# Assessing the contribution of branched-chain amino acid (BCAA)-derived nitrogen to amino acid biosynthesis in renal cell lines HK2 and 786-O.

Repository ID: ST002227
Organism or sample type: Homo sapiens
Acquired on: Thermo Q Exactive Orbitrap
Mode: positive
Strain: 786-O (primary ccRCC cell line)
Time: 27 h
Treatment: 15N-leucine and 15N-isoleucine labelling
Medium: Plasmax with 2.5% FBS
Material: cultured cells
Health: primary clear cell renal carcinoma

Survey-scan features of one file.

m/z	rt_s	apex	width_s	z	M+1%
160.901	1067	1.4e7	16	1	1
200.893	1067	3.4e6	14	-	-
78.955	1067	3.0e6	12	-	-
94.929	1068	1.7e6	10	-	-
176.875	1068	1.2e6	13	-	-
325.176	1072	1.8e6	26	1	17
250.050	1075	4.9e6	77	1	9
139.017	1108	2.2e6	40	-	-
139.017	1114	2.5e6	18	-	-
128.953	1127	4.3e6	10	-	-
139.017	1136	2.6e6	6	-	-
139.017	1144	2.9e6	23	-	-
146.165	1153	8.6e6	225	1	8
97.991	1167	1.6e6	94	1	3
139.017	1183	3.0e6	26	-	-
97.991	1187	1.6e6	23	-	-
104.070	1188	3.0e6	146	-	-
139.017	1197	2.7e6	16	-	-
97.991	1208	1.6e6	27	-	-
139.017	1212	2.7e6	18	-	-
97.991	1227	1.5e6	17	1	3
139.017	1241	2.9e6	43	-	-
234.076	1252	5.8e6	144	-	-
213.098	1258	2.5e6	232	1	11
139.017	1259	2.8e6	61	-	-
212.094	1265	3.2e7	242	-	-
194.084	1267	6.3e6	225	1	7
276.195	1279	4.1e6	22	1	18
288.252	1283	5.4e6	14	1	18
310.234	1284	2.1e6	14	1	17
98.984	1285	1.1e6	16	-	-
104.070	1287	3.1e6	69	-	-
316.283	1287	1.8e6	13	1	21
388.225	1289	1.4e6	16	1	27
279.158	1289	1.2e6	31	-	-
151.032	1329	1.1e6	38	1	9
100.112	1343	1.1e6	30	-	-
83.060	1352	1.1e6	35	-	-
83.060	1358	1.2e6	6	-	-
100.112	1366	1.3e6	18	-	-
104.070	1387	3.0e6	122	-	-
100.112	1405	1.5e6	39	-	-
228.268	1413	2.0e6	25	1	16
100.112	1436	1.6e6	36	-	-
83.060	1472	1.6e6	115	-	-
